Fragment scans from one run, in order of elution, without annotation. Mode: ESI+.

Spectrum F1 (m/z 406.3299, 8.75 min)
m/z (Th):
406.332 360.317 361.338 374.298 173.785 376.315 200.952 319.314 215.125 404.693 360.803 360.917 402.003 143.179
INTENSITY:
100 17 12 11 11 10 10 10 6 5 5 3 3 1

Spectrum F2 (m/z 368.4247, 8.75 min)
m/z (Th):
368.427 129.055 324.331 252.876 184.884 260.249 253.867 366.698 100.942 109.103 182.021 295.196 180.011 327.222
INTENSITY:
100 4 4 4 4 3 3 3 3 3 3 3 3 3

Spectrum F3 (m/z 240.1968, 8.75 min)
m/z (Th):
240.197 97.106 89.062 125.096 85.066 176.950 181.162 153.168 126.101 221.163 129.093
INTENSITY:
100 35 32 31 30 29 28 26 17 16 15

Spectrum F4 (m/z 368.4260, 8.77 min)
m/z (Th):
368.424 366.778 366.298 291.188 208.926 301.206 366.404 303.147 365.906 289.872 296.743 294.792 364.187
INTENSITY:
100 6 5 5 4 4 4 3 3 2 2 2 1

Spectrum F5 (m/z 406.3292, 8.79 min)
m/z (Th):
406.330 360.326 241.141 151.131 166.093 135.001 361.326 364.324 226.960 344.384 341.204 389.226 365.133 365.304
INTENSITY:
100 52 20 13 13 13 12 12 11 10 9 9 8 8

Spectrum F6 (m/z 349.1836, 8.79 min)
m/z (Th):
349.183 328.307 123.119 304.249 266.797 284.744 224.201 321.327 337.179 154.116 315.824 321.976
INTENSITY:
100 9 8 7 5 5 5 5 5 3 2 1

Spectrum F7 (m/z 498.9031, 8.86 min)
m/z (Th):
226.951 158.965 195.101 90.978 466.323 227.958 430.912 441.774 497.375 466.834 364.935 431.933 496.315 497.292
INTENSITY:
100 44 28 19 16 14 14 13 13 13 12 12 12 11

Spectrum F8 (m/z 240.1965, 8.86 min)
m/z (Th):
240.198 181.152 152.107 163.151 158.961 184.200 90.980
INTENSITY:
100 13 13 11 10 10 9

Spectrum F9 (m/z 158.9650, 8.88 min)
m/z (Th):
90.978 158.963 103.953 141.091 137.976
INTENSITY:
100 30 13 12 11

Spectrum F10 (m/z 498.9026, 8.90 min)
m/z (Th):
226.952 158.964 362.931 90.977 429.302 430.912 252.869 495.842 151.136 226.988 434.884 227.971 294.940 455.301
INTENSITY:
100 59 49 22 21 18 17 15 15 15 15 14 14 14

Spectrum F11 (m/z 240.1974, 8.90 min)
m/z (Th):
240.199 97.104 90.979 181.158 99.041 155.131 125.108 182.901
INTENSITY:
100 19 18 14 14 13 13 5

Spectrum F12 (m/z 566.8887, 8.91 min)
m/z (Th):
226.951 158.962 362.936 264.210 115.110 339.339 532.357 430.916 565.362 406.333 564.866 173.151 294.935 503.127
INTENSITY:
100 58 48 37 35 34 33 32 31 31 31 30 30 30

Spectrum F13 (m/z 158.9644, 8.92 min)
m/z (Th):
90.977 158.968 91.978
INTENSITY:
100 9 8

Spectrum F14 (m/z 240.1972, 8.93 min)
m/z (Th):
240.198 152.109 158.964 160.824 97.065 125.097 181.153 90.973 182.164 188.233
INTENSITY:
100 15 15 14 12 12 11 11 3 2

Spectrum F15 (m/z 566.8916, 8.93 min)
m/z (Th):
226.954 158.967 430.921 294.937 362.928 498.918 564.630 533.357 151.200 532.388 431.930 90.985 311.258 565.367
INTENSITY:
100 66 37 26 21 21 20 18 15 15 15 14 14 14

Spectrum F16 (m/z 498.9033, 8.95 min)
m/z (Th):
226.952 362.929 158.965 90.978 496.326 173.081 388.830 475.383 291.127 294.938 291.905 497.301 363.923 432.364
INTENSITY:
100 39 33 28 20 14 13 12 12 12 11 11 10 10

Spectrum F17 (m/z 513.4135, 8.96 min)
m/z (Th):
513.413 511.307 511.847 510.880 510.344 510.839 510.255 511.350 337.110 216.930 313.837 242.927 511.267 511.381
INTENSITY:
100 21 20 19 17 15 13 13 13 12 12 11 10 10

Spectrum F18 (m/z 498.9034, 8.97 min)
m/z (Th):
226.951 158.963 362.928 90.980 430.918 496.326 265.966 294.936 234.892 466.327 162.935 219.102 257.038 305.160
INTENSITY:
100 66 47 40 27 23 21 19 18 18 17 16 16 16

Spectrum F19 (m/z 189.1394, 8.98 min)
m/z (Th):
189.139 149.119 147.932 121.039 149.930 90.975 106.904
INTENSITY:
100 32 18 18 18 17 16

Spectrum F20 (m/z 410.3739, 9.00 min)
m/z (Th):
410.378 377.328 376.323 233.239 397.289 247.246 341.208 348.320 321.338 236.243 321.313 350.337 372.180 366.367
INTENSITY:
100 16 12 11 11 10 10 10 10 10 10 10 10 9

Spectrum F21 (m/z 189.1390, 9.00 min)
m/z (Th):
189.140 128.973 131.084 162.126
INTENSITY:
100 21 15 7

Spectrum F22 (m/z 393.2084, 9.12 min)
m/z (Th):
393.210 325.120 327.222 390.975 242.918 123.120 337.362 226.960 390.122 391.164 158.961 302.247 385.302 77.880
INTENSITY:
100 14 13 11 11 10 9 8 8 6 6 5 3 3

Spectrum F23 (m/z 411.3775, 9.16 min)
m/z (Th):
333.316 348.322 376.327 367.372 411.372 377.332 338.338 358.328 179.146 234.160 97.104 151.150 170.157 196.173
INTENSITY:
100 98 91 87 82 76 58 53 48 44 39 39 39 39

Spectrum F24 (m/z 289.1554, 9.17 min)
m/z (Th):
289.159 233.081 217.883
INTENSITY:
100 44 5

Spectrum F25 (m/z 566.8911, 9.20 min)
m/z (Th):
226.952 90.977 430.917 294.945 522.427 362.928 564.436 322.884 159.969 564.865 565.355 452.812 227.956 525.216
INTENSITY:
100 55 50 24 24 21 21 19 17 17 17 16 16 15

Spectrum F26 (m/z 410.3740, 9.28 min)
m/z (Th):
410.375 376.323 377.331 348.321 321.311 239.968 408.339 350.347 338.346 175.951 95.085 91.059 375.347 184.173
INTENSITY:
100 27 26 24 19 13 13 12 12 11 11 10 10 10

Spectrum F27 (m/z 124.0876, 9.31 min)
m/z (Th):
124.087 105.954 90.102 82.948
INTENSITY:
100 28 16 15

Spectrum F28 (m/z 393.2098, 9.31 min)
m/z (Th):
393.212 226.953 362.188 86.095 198.985 268.966 391.308 114.138 113.132 303.244 281.132 158.964 322.330 351.018
INTENSITY:
100 26 14 13 13 12 12 11 11 10 10 8 8 7

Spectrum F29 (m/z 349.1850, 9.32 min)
m/z (Th):
349.184 321.317 170.032 175.154 333.160 80.947 304.274 257.261 298.246 146.998 323.814 256.257 125.133 272.319
INTENSITY:
100 7 6 5 5 4 4 4 3 3 2 1 1 1

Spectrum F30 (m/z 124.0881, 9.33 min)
m/z (Th):
124.088 105.954 83.061 94.059 83.095
INTENSITY:
100 46 18 14 4

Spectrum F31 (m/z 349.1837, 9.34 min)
m/z (Th):
349.184 208.219 147.113 303.313 304.253 165.122 181.155 109.098 199.092 347.181 97.104 302.254 322.319 345.189
INTENSITY:
100 6 5 5 5 4 4 4 4 4 4 4 3 2

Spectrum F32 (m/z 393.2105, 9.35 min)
m/z (Th):
393.211 226.954 387.202 191.061 391.199 129.988 262.024 349.250 328.079 265.966 377.319 158.969 171.103 228.013
INTENSITY:
100 19 14 12 11 11 10 9 9 8 6 4 1 1

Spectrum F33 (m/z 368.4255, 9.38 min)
m/z (Th):
368.423 142.936 366.404 96.919 320.261 252.885 322.262 365.825 217.969 265.910
INTENSITY:
100 21 21 18 16 16 12 10 7 5

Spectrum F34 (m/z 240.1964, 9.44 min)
m/z (Th):
240.198 125.098 181.161 158.972 109.103 224.136 111.020
INTENSITY:
100 10 9 8 7 4 3

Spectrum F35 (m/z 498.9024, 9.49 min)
m/z (Th):
226.953 158.964 90.976 362.923 294.935 495.837 158.999 454.320 478.465 129.992 227.960 496.830 106.958 427.276
INTENSITY:
100 46 43 31 22 17 16 15 14 14 14 14 12 12

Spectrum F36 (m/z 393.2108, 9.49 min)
m/z (Th):
393.210 107.981 113.128 90.975 311.138 158.968 282.225 207.158 287.130 141.870 325.213 265.969 322.863 226.951
INTENSITY:
100 16 16 15 15 15 14 14 13 13 13 13 12 11

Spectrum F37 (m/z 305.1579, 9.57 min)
m/z (Th):
305.159 151.974 173.159 270.326 250.105 246.039 292.211 303.128 303.269 302.067
INTENSITY:
100 3 2 2 2 2 2 1 1 1

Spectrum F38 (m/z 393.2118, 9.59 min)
m/z (Th):
393.212 90.978 129.988 200.913 226.957 319.122 158.965 327.035 351.165 184.884 78.107
INTENSITY:
100 18 12 11 10 10 8 8 8 5 1

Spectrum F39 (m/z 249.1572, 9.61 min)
m/z (Th):
249.159 213.017 136.903
INTENSITY:
100 32 4

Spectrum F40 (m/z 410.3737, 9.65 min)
m/z (Th):
410.374 376.319 170.157 333.316 358.304 393.347 367.363 363.321 150.124 259.238 250.214 175.146 404.352 322.319
INTENSITY:
100 26 22 21 16 15 13 13 13 12 12 11 11 11

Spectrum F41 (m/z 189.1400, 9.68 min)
m/z (Th):
189.139 149.119 146.099 134.097 129.990 150.122 108.903 175.943 90.981 148.134
INTENSITY:
100 26 16 13 13 12 11 11 10 9

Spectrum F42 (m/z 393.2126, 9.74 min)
m/z (Th):
393.211 226.957 265.959 374.306 158.964 90.975 391.203 144.923 391.136 389.277 123.944
INTENSITY:
100 35 14 14 14 11 8 8 8 7 6

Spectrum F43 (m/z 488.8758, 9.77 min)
m/z (Th):
90.974 218.920 226.954 216.923 352.901 353.051 353.096 353.934 354.891 158.962 218.949 362.931 486.755 487.345
INTENSITY:
100 94 88 58 50 46 46 45 41 41 40 39 38 36

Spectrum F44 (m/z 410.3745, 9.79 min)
m/z (Th):
410.371 376.323 338.338 408.355 367.377 397.868 119.085 97.101 377.358 114.091 180.952 241.230 340.348 348.323
INTENSITY:
100 31 28 24 19 18 18 16 16 16 16 15 14 14

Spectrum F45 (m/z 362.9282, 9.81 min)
m/z (Th):
226.952 158.965 90.978 294.942 232.055 159.142 313.237 361.173 141.075 242.059 226.888 231.074 240.057 227.224
INTENSITY:
100 58 41 19 16 8 8 7 7 7 7 7 6 6

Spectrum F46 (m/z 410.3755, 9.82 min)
m/z (Th):
410.376 348.324 376.322 377.318 367.365 339.352 358.304 280.272 340.363 191.184 252.234 393.347 240.220 167.144
INTENSITY:
100 36 29 29 28 26 19 17 14 14 13 13 13 12

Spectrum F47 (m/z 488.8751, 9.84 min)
m/z (Th):
216.919 158.966 352.907 226.955 237.162 249.156 218.912 422.881 298.918 430.939 284.922 448.335 487.283 487.333
INTENSITY:
100 74 64 63 47 45 41 40 39 39 38 38 38 35

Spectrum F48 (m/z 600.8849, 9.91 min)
m/z (Th):
226.952 158.963 362.928 294.933 473.315 430.922 571.831 475.313 564.903 90.977 587.393 258.908 351.933 129.992
INTENSITY:
100 37 35 25 20 18 17 16 16 14 14 13 12 12

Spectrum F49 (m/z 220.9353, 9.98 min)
m/z (Th):
90.977 220.932 170.924 199.153 143.999 178.952 131.004 198.858 139.961 180.949 158.969
INTENSITY:
100 56 22 20 19 19 18 14 13 12 11

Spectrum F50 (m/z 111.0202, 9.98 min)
m/z (Th):
88.024 100.011 79.018 97.009 97.030 101.009 88.010 109.019 106.015 99.011 98.006 100.033 111.018 87.002
INTENSITY:
100 93 75 62 59 45 40 37 30 28 28 26 26 25

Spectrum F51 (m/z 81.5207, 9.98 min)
m/z (Th):
79.017 80.013 75.972
INTENSITY:
100 7 6

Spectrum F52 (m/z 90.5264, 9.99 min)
m/z (Th):
88.023 79.018 88.001 89.000 78.936 87.006 83.994
INTENSITY:
100 73 11 8 7 7 5

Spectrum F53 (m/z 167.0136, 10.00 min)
m/z (Th):
125.986 143.997 84.960 162.008 102.972 126.967 113.968 120.984 155.976 126.996 115.965 141.957 125.933 114.971
INTENSITY:
100 67 55 19 16 13 7 6 6 6 6 6 5 5

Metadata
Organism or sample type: Homo sapiens
Mass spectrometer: maXis
Time: 4 months after first collection (Time2)
Method: maXis Impact, ESI positive
Extract: ethanol-water (1:1)
Material: hand skin swab
Study: Trace detection 10 volunteers 4 months later Time2
Repository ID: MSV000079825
